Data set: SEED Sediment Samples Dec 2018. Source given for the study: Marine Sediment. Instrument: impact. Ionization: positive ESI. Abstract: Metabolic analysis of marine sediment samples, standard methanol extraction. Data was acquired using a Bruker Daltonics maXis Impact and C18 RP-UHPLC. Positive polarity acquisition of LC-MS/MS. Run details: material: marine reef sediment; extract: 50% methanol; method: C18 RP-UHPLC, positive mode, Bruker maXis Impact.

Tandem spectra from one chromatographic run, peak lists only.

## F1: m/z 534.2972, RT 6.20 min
abundant (over 33%): [137.1313 / 149.0233 / 166.0507 / 302.1734 / 448.2246]
less abundant (8 to 33%): [95.0860 / 138.1324 / 148.0394 / 150.0255 / 154.1606 / 178.0517 / 283.1796 / 284.1658 / 301.1935 / 449.2256 / 466.2379 / 532.3166 / 534.2974]
low abundance (up to 8%): [81.0707 / 165.0678 / 309.0496 / 450.2263 / 451.7740]

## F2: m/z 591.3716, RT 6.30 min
abundant (over 33%): [591.3720]
low abundance (up to 8%): [216.9174 / 357.1450]

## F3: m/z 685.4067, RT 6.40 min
abundant (over 33%): [685.4029]
less abundant (8 to 33%): [307.2621 / 357.1504]
low abundance (up to 8%): [89.0601 / 133.0852 / 216.9236 / 226.9562 / 308.2695 / 525.2856 / 641.3741 / 641.7114 / 642.3748 / 652.3880 / 683.4063]

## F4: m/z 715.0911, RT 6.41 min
abundant (over 33%): [715.0892]
less abundant (8 to 33%): [307.2660 / 349.1855 / 671.4079 / 713.0923 / 713.4277]
low abundance (up to 8%): [89.0590 / 133.0852 / 393.2008 / 670.7269 / 672.0613]

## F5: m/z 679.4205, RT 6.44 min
abundant (over 33%): [679.4257]
less abundant (8 to 33%): [105.0324 / 134.0590 / 137.1313 / 154.1590 / 258.1844 / 301.1923 / 405.2177 / 422.2402 / 454.3398 / 557.3863 / 558.3716 / 559.3811]
low abundance (up to 8%): [122.0610 / 133.0864 / 138.1385 / 155.1629 / 257.1987 / 300.2071 / 307.2631 / 404.2273 / 406.2308 / 423.2479 / 434.2441 / 437.3105 / 560.3683 / 656.0377 / 656.3806]

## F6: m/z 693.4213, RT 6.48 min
abundant (over 33%): [693.4232]
less abundant (8 to 33%): [690.4078]
low abundance (up to 8%): [89.0588 / 133.0854 / 226.9521 / 288.9283 / 307.2624 / 308.2667 / 646.0450 / 646.3768 / 646.7177 / 675.7396 / 690.0641 / 690.7433 / 691.0795 / 691.3953]

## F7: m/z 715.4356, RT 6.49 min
abundant (over 33%): [715.4362]
low abundance (up to 8%): [89.0603 / 90.9777 / 133.0848 / 226.9503 / 307.2621 / 308.2686 / 569.3232 / 675.3989 / 690.0824]

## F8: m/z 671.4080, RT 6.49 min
abundant (over 33%): [671.4073]
less abundant (8 to 33%): [307.2626 / 646.0493 / 646.3848]
low abundance (up to 8%): [89.0576 / 109.1043 / 133.0849 / 177.1114 / 308.2657 / 482.2749 / 602.6952 / 605.3646 / 631.3747 / 646.7229 / 668.3931 / 669.4127]

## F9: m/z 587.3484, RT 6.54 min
abundant (over 33%): [587.3480]
less abundant (8 to 33%): [307.2635]
low abundance (up to 8%): [67.0533 / 81.0693 / 89.0580 / 95.0878 / 133.0844 / 135.1183 / 177.1143 / 200.9484 / 308.2662 / 309.2750 / 393.2093 / 463.2739 / 481.2632 / 493.2630 / 525.2839 / 537.2795 / 543.3199 / 543.6501 / 568.0914 / 569.3243 / 583.8468 / 584.3693 / 585.3439 / 585.6777]

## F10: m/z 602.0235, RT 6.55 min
abundant (over 33%): [602.0228]
less abundant (8 to 33%): [307.2663]
low abundance (up to 8%): [81.0709 / 89.0585 / 95.0838 / 133.0847 / 144.0767 / 177.1100 / 243.1180 / 245.2271 / 263.2332 / 264.2448 / 284.7006 / 308.2628 / 318.2371 / 328.2189 / 481.2543 / 493.2597 / 525.2843 / 557.9968 / 558.3323 / 558.6691 / 600.0191 / 600.3499]

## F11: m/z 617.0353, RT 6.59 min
abundant (over 33%): [477.9881 / 540.0071 / 617.0339]
less abundant (8 to 33%): [289.9419 / 331.9575 / 351.9611 / 393.9727 / 411.9806 / 413.9745 / 415.9670 / 455.9875 / 475.9961 / 558.0180]
low abundance (up to 8%): [107.0885 / 133.0883 / 177.1109 / 204.9738 / 212.9148 / 245.9366 / 274.9373 / 290.9279 / 291.9406 / 307.2627 / 329.9616 / 336.9409 / 352.9409 / 353.9601 / 354.9391 / 395.9660 / 414.9649 / 437.2432 / 457.9843 / 481.2664 / 573.0065 / 573.6738 / 615.3724]

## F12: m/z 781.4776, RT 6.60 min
abundant (over 33%): [781.4797]
less abundant (8 to 33%): [307.2638]
low abundance (up to 8%): [133.0851 / 158.9648 / 308.2637 / 715.4249 / 715.9413 / 778.4672 / 778.9604 / 779.4512]

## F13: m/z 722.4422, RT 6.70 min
abundant (over 33%): [722.4412]
low abundance (up to 8%): [121.1011 / 128.9517 / 133.0840 / 307.2633 / 308.2633 / 437.2354 / 448.2228 / 656.3970 / 656.9042 / 657.4052 / 719.4153]

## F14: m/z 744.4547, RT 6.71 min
abundant (over 33%): [744.4539]
less abundant (8 to 33%): [678.4152 / 678.9199]
low abundance (up to 8%): [216.9236 / 307.2623 / 308.2701 / 343.2183 / 679.4190]

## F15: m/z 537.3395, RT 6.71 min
abundant (over 33%): [537.3414]
less abundant (8 to 33%): [343.2233]
low abundance (up to 8%): [262.9250 / 307.2643 / 344.2262 / 467.2013]

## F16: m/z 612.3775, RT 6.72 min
abundant (over 33%): [612.3768]
low abundance (up to 8%): [89.0594 / 133.0851 / 307.2634 / 308.2668 / 343.2257 / 555.3282 / 555.8259 / 609.3658 / 609.8658 / 610.3710]

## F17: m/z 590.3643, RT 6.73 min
abundant (over 33%): [590.3635]
low abundance (up to 8%): [89.0596 / 133.0847 / 177.1108 / 307.2635 / 308.2681 / 524.3240 / 587.3569]

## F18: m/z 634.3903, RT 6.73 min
abundant (over 33%): [634.3900]
low abundance (up to 8%): [89.0604 / 95.0864 / 133.0884 / 166.0904 / 177.1106 / 263.2349 / 307.2633 / 308.2655 / 343.2175 / 568.3515 / 568.8517 / 569.3514 / 577.3333 / 617.3916 / 631.3785 / 631.8846]

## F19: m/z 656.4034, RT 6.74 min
abundant (over 33%): [656.4025]
less abundant (8 to 33%): [590.3645]
low abundance (up to 8%): [89.0606 / 133.0843 / 177.1115 / 307.2628 / 308.2653 / 371.1747 / 436.7188 / 568.3500 / 590.8665 / 591.3704 / 591.8723]

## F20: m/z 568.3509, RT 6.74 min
abundant (over 33%): [568.3506]
low abundance (up to 8%): [89.0589 / 307.2635 / 308.2680 / 511.2977 / 511.8078 / 565.3412]

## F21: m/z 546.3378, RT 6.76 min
abundant (over 33%): [546.3375]
low abundance (up to 8%): [81.0729 / 89.0592 / 95.0882 / 135.1146 / 145.1027 / 216.9232 / 245.2250 / 307.2616 / 308.2701 / 371.1593 / 489.2799 / 489.7896 / 529.3210 / 543.3231 / 543.8288]

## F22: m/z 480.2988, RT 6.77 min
abundant (over 33%): [480.2968]
less abundant (8 to 33%): [95.0848 / 133.0840 / 133.1023 / 307.2609]
low abundance (up to 8%): [93.0707 / 308.2689 / 459.9405]

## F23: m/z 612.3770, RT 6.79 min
abundant (over 33%): [612.3756]
low abundance (up to 8%): [95.0843 / 177.1114 / 200.9507 / 216.9263 / 307.2621 / 308.2641 / 309.2729 / 497.3478 / 541.3654 / 546.3409 / 546.8368 / 609.3670]

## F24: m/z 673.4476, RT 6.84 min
abundant (over 33%): [673.4479]
low abundance (up to 8%): [128.9508 / 200.9510 / 227.2008 / 262.9214 / 607.3663 / 607.8635]

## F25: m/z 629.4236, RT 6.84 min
abundant (over 33%): [629.4205]
less abundant (8 to 33%): [227.2005]
low abundance (up to 8%): [133.0850 / 226.9479 / 228.2026 / 626.3954]

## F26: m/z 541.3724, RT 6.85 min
abundant (over 33%): [541.3712]
less abundant (8 to 33%): [227.1998]
low abundance (up to 8%): [228.2047 / 538.3156]

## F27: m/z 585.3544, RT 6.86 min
abundant (over 33%): [585.3531]
low abundance (up to 8%): [89.0575 / 133.0865 / 227.2004 / 228.2029 / 485.7644 / 519.3070 / 519.8251]

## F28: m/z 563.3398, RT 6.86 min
abundant (over 33%): [563.3398]
less abundant (8 to 33%): [227.2001]
low abundance (up to 8%): [89.0590 / 133.0843 / 228.2036 / 307.2612]

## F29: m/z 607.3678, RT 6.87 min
abundant (over 33%): [607.3665]
less abundant (8 to 33%): [227.2010 / 541.3226]
low abundance (up to 8%): [144.0758 / 200.9501 / 228.2038 / 229.2044 / 307.2648 / 333.1883 / 507.2848 / 519.3094 / 541.8279 / 542.3347 / 549.3123 / 604.8675 / 605.3676]

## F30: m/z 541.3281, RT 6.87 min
abundant (over 33%): [541.3265]
less abundant (8 to 33%): [227.2002]
low abundance (up to 8%): [133.0845 / 228.2029 / 475.2865]

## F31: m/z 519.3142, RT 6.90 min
abundant (over 33%): [519.3132]
less abundant (8 to 33%): [227.1998]
low abundance (up to 8%): [133.0843 / 228.2045 / 409.2515 / 453.2756 / 453.7772]

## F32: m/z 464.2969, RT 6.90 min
abundant (over 33%): [227.2001]
less abundant (8 to 33%): [228.2034]
low abundance (up to 8%): [85.0994 / 89.0591 / 95.0855 / 109.1017 / 133.0847 / 177.1112 / 229.2070 / 233.0720 / 289.1624 / 333.1896 / 334.1973 / 377.2167 / 378.2139 / 413.2518 / 431.2621 / 431.7659]

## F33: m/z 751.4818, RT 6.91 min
abundant (over 33%): [751.4824]
low abundance (up to 8%): [751.8493 / 751.9437]

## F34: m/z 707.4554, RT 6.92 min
abundant (over 33%): [707.4562]
low abundance (up to 8%): [707.8115 / 707.9037]

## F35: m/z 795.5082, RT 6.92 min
abundant (over 33%): [795.5081]

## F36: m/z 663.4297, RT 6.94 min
abundant (over 33%): [663.4304]
low abundance (up to 8%): [663.7740 / 663.8644]

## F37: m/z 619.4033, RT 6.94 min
abundant (over 33%): [619.4042]
low abundance (up to 8%): [419.2262]

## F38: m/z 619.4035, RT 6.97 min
abundant (over 33%): [619.4035]
low abundance (up to 8%): [540.0060]

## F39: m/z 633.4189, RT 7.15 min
abundant (over 33%): [633.4188]
low abundance (up to 8%): [133.0849 / 174.9513 / 216.9253 / 226.9512 / 601.3567 / 631.3372]

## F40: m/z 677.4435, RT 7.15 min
abundant (over 33%): [677.4460]
less abundant (8 to 33%): [675.4095]
low abundance (up to 8%): [200.9509]
